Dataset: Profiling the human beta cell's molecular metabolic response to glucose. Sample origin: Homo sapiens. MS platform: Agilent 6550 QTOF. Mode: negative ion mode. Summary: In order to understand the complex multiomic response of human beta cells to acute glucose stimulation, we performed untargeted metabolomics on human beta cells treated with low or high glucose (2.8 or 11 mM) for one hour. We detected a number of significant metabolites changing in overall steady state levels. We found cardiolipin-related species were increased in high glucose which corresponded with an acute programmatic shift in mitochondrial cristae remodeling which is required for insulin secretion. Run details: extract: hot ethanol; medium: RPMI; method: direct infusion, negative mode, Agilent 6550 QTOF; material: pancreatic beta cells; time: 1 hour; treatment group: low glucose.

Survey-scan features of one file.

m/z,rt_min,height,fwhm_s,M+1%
475.190,0.14,4.1e5,4,21
539.159,0.14,2.2e5,3,20
796.565,0.14,1.8e5,4,44
824.596,0.14,1.5e5,4,50
798.580,0.14,1.4e5,4,42
804.589,0.14,7.9e4,11,47
778.574,0.14,7.4e4,10,45
180.935,0.14,6.6e4,3,-
242.080,0.14,6.1e4,13,-
848.596,0.14,6.0e4,3,-
772.567,0.14,4.9e4,3,-
770.560,0.14,4.5e4,10,-
802.573,0.14,4.4e4,11,-
172.036,0.14,4.2e4,5,-
838.554,0.14,3.9e4,4,-
536.504,0.14,3.2e4,9,-
828.589,0.14,3.1e4,10,-
561.141,0.14,3.0e4,3,-
840.568,0.14,2.8e4,3,-
497.173,0.15,1.3e6,11,30
375.249,0.15,1.2e6,13,19
259.074,0.15,9.9e5,12,12
279.080,0.15,8.9e5,13,12
237.199,0.15,4.8e5,4,-
237.228,0.15,4.3e5,10,-
237.214,0.15,4.2e5,4,-
237.247,0.15,3.9e5,10,-
237.071,0.15,3.8e5,9,7
321.067,0.15,3.7e5,12,17
237.277,0.15,3.6e5,8,-
238.172,0.15,3.3e5,10,-
374.342,0.15,3.3e5,12,-
363.055,0.15,2.9e5,11,11
240.091,0.15,2.8e5,10,-
722.512,0.15,2.8e5,9,43
257.057,0.15,2.3e5,11,10
405.043,0.15,2.2e5,10,-
301.061,0.15,2.1e5,11,12
885.549,0.15,1.9e5,7,54
374.319,0.15,1.8e5,10,-
